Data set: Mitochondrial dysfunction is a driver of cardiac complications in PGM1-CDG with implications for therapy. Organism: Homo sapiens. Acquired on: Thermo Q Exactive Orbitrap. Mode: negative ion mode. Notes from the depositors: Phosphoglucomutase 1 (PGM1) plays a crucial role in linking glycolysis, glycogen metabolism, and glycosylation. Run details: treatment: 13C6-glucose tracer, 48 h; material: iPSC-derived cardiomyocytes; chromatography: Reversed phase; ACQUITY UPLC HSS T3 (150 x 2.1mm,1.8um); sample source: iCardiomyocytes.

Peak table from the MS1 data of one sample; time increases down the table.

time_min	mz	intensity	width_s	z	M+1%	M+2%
29.89	401.310	1.0e6	12	-	-	-
29.89	347.269	8.2e5	12	-	-	-
29.90	130.944	1.2e7	2	-	-	-
29.90	429.333	1.7e6	10	1	23	-
29.90	407.291	9.6e5	14	-	-	-
29.90	653.301	6.3e5	9	1	35	-
29.91	453.333	2.0e6	12	1	25	-
29.92	129.056	2.2e6	18	-	-	-
29.92	463.148	5.0e5	41	-	-	-
29.94	130.944	1.2e7	4	-	-	-
29.94	297.254	1.2e6	12	1	19	-
29.94	441.297	1.0e6	10	1	27	-
29.94	227.213	7.3e5	13	-	-	-
29.94	362.269	6.4e5	26	1	27	-
29.94	421.379	2.3e6	15	1	26	-
29.94	433.307	2.0e6	10	1	26	-
29.94	424.343	1.8e6	16	-	-	-
29.94	337.205	7.3e5	10	-	-	-
29.95	401.130	1.7e6	56	-	-	-
29.95	402.286	4.6e5	29	-	-	-
29.96	397.307	2.4e6	13	1	23	-
29.97	424.306	9.0e5	17	1	26	-
29.98	371.291	2.5e6	10	1	21	-
29.98	337.285	1.3e6	14	1	21	-
29.98	335.270	1.2e6	16	-	-	-
30.02	550.459	1.1e6	9	1	38	-
30.02	462.152	6.2e5	50	-	-	-
30.03	453.370	1.0e6	16	1	31	-
30.04	485.360	1.1e6	17	1	27	-
30.07	483.344	1.3e6	21	1	27	-
30.07	353.316	5.7e5	13	-	-	-
30.08	505.302	2.0e6	10	1	28	-
30.08	320.259	1.0e6	8	1	18	-
30.08	531.318	5.5e5	10	1	26	-
30.09	380.280	1.2e7	10	1	25	3
30.09	461.152	3.8e6	57	-	-	-
30.09	413.338	1.3e6	13	1	26	-
30.09	356.235	6.6e5	8	1	40	32
30.10	376.270	3.0e6	13	1	33	6
30.10	467.349	1.3e6	16	1	29	-
30.10	500.370	5.0e5	18	-	-	-
30.10	437.107	4.9e5	35	-	-	-
30.11	368.280	1.3e6	12	1	23	-
30.12	271.227	2.9e6	14	1	16	14
30.13	130.944	1.2e7	5	-	-	-
30.13	272.223	2.5e6	9	1	15	-
30.13	671.474	4.7e5	11	1	40	-
30.14	653.301	7.3e5	9	1	37	-
30.14	381.231	5.3e5	9	-	-	-
30.15	299.233	4.0e6	10	1	17	-
30.15	250.343	2.7e6	4	-	-	-
30.15	369.275	2.1e6	13	1	26	-
30.16	429.297	1.4e6	11	1	22	-
30.16	342.264	1.0e6	10	1	21	-
30.16	484.376	5.4e5	12	-	-	-
30.17	455.328	7.8e5	9	1	35	-
30.18	238.343	2.9e6	2	-	-	-
30.20	130.944	1.1e7	3	-	-	-
30.20	250.343	3.3e6	3	1	16	-
30.20	225.186	1.0e6	14	-	-	-
30.20	405.287	1.8e6	8	1	25	-
30.20	299.258	1.3e6	16	-	-	-
30.20	386.290	8.3e5	12	-	-	-
30.20	249.336	8.2e5	13	-	-	-
30.21	142.124	4.0e6	12	1	9	-
30.21	238.343	3.6e6	9	1	15	-
30.21	197.155	2.1e6	10	1	13	-
30.21	365.280	1.7e6	12	1	22	-
30.21	376.262	1.2e6	9	1	23	31
30.21	481.328	1.1e6	13	1	28	-
30.21	405.311	6.7e5	12	-	-	-
30.21	340.285	6.0e5	12	-	-	-
30.22	283.239	4.0e6	13	1	16	-
30.22	237.336	9.7e5	9	-	-	-
30.23	441.370	7.6e5	16	-	-	-
30.23	493.328	6.4e5	13	1	35	-
30.23	388.285	5.1e5	13	-	-	-
30.25	442.292	6.7e5	8	-	-	-
30.26	393.311	2.1e6	12	1	24	-
30.26	382.270	4.8e5	9	-	-	-
30.27	319.227	1.4e6	12	1	25	-
30.27	487.354	5.4e5	28	-	-	-
30.28	213.186	9.5e5	22	-	-	-
30.28	345.194	5.9e5	10	-	-	-
30.30	284.223	5.7e6	11	1	18	-
30.30	384.254	5.2e5	10	-	-	-
30.31	416.301	2.1e6	19	1	20	-
30.31	391.274	1.4e6	24	-	-	-
30.31	431.312	1.3e6	13	1	25	-
30.32	406.296	6.7e5	14	-	-	-
30.32	351.253	6.4e5	9	-	-	-
30.34	114.092	2.3e6	18	-	-	-
30.35	428.349	4.2e6	10	1	25	3
30.35	368.327	2.2e6	11	1	23	-
30.35	196.171	2.0e6	17	-	-	-
30.36	481.401	6.6e5	16	-	-	-
30.37	468.381	6.2e5	12	1	34	-
30.38	130.944	1.0e7	16	-	-	-
30.39	354.264	5.6e6	12	1	20	-
30.39	408.359	5.5e5	12	-	-	-
30.41	397.307	1.2e6	21	1	24	-
30.41	299.270	4.8e5	14	-	-	-
30.41	381.275	4.6e5	16	-	-	-
30.42	417.333	1.2e6	17	1	25	-
30.44	415.354	1.2e6	28	1	29	-
30.44	455.349	4.8e5	18	-	-	-
30.45	401.302	1.3e6	56	1	23	-
30.46	353.215	4.6e5	13	-	-	-
30.46	427.318	5.3e6	14	1	23	-
30.46	486.391	7.3e5	35	-	-	-
30.46	366.312	4.7e5	11	-	-	-
30.47	158.119	1.4e7	36	1	9	-
30.47	415.317	1.2e7	23	1	24	-
30.47	227.213	7.2e6	14	1	13	-
30.47	113.022	1.5e6	223	-	-	-
30.47	139.076	1.3e6	15	-	-	-
30.47	304.228	1.2e6	15	1	21	-
30.47	403.273	9.8e5	13	-	-	-
30.49	496.412	2.8e6	13	1	30	-
30.49	512.407	4.8e5	14	-	-	-
30.50	240.233	7.8e5	11	-	-	-
30.50	471.380	6.5e5	29	-	-	-
30.50	745.648	4.7e5	10	1	47	-
30.51	413.374	4.8e6	11	1	24	3
30.52	248.202	2.5e6	10	1	19	-
30.52	425.338	6.7e5	54	-	-	-
30.54	272.223	1.1e6	10	1	16	-
30.54	335.270	1.1e6	13	1	26	-
30.54	334.238	4.8e5	12	-	-	-
30.55	251.201	3.0e6	12	1	17	-
30.55	403.296	1.1e6	13	1	25	-
30.55	434.302	6.8e5	15	-	-	-
30.57	463.317	2.3e6	12	1	27	-
30.57	340.285	4.7e5	13	-	-	-
30.58	332.270	9.3e5	57	-	-	-
30.58	501.354	8.5e5	15	1	26	-
30.60	486.428	5.2e5	16	-	-	-
30.61	254.371	2.4e6	4	-	-	-
30.61	409.343	8.9e5	21	1	24	-
30.62	421.307	2.3e6	14	1	28	-
30.62	426.370	5.8e5	36	-	-	-
30.64	526.459	1.2e6	20	-	-	-
30.64	234.976	6.6e5	54	-	-	-
30.65	378.337	4.5e6	9	1	24	-
30.65	423.359	7.5e5	10	1	28	-
30.66	424.343	5.9e5	11	1	30	-
30.67	172.098	2.9e6	14	-	-	-
30.68	252.358	1.7e6	2	-	-	-
30.69	212.165	2.1e6	16	1	13	-
30.69	108.996	1.4e6	90	-	-	-
30.69	338.269	9.8e5	7	-	-	-
30.70	369.275	1.5e6	14	-	-	-
30.70	599.320	8.9e5	11	-	-	-
30.72	213.078	5.0e6	194	-	-	-
30.72	239.201	5.2e5	18	-	-	-
30.72	125.097	4.7e5	14	-	-	-
30.73	130.944	1.3e7	10	-	-	-
30.73	489.277	1.8e6	10	1	35	-
30.73	499.339	7.0e5	9	1	38	-
30.74	401.338	1.1e6	9	1	35	-
30.74	414.314	8.7e5	17	-	-	-
30.75	403.317	7.7e5	44	1	21	-
30.76	130.944	1.5e7	3	-	-	-
30.76	251.352	1.3e7	3	-	-	-
30.76	483.380	2.9e6	14	1	31	-
30.77	336.373	4.4e6	17	-	-	-
30.77	608.659	6.6e5	6	-	-	-
30.77	773.678	6.0e5	12	-	-	-
30.77	462.346	5.4e5	5	-	-	-
30.78	100.934	5.9e6	4	-	-	-
30.78	413.496	4.8e6	14	-	-	-
30.78	678.737	1.9e6	6	1	30	-
30.78	632.709	1.7e6	8	-	-	-
30.78	350.358	1.3e6	15	1	29	-
30.79	633.716	4.7e6	9	1	43	10
30.79	610.675	2.3e6	9	1	36	-
30.79	531.731	2.2e6	12	1	37	-
30.79	530.725	1.5e6	14	-	-	-
30.79	530.370	8.7e5	9	1	38	-
30.79	429.397	7.6e5	11	-	-	-
30.79	286.362	7.6e5	13	-	-	-
30.79	483.539	6.7e5	9	-	-	-
30.79	778.707	6.3e5	5	-	-	-
30.79	239.059	6.1e5	10	-	-	-
30.79	677.730	5.0e5	5	-	-	-
30.80	586.646	1.5e7	14	-	-	-
30.80	473.282	1.4e7	9	1	33	5
30.80	300.376	4.4e6	13	1	15	-
30.80	600.661	4.2e6	14	1	39	-
30.80	287.368	2.7e6	11	1	13	-
30.80	700.731	1.8e6	14	-	-	-
30.80	759.663	1.7e6	11	1	60	15
30.80	432.384	1.0e6	14	-	-	-
30.80	596.696	6.9e5	10	1	53	-
30.80	682.767	5.5e5	9	-	-	-
30.80	370.278	5.2e5	11	-	-	-
30.81	585.640	4.3e6	14	-	-	-
30.81	505.725	2.6e6	9	-	-	-
30.81	249.340	2.5e6	11	-	-	-
30.81	364.373	2.1e6	14	1	17	-
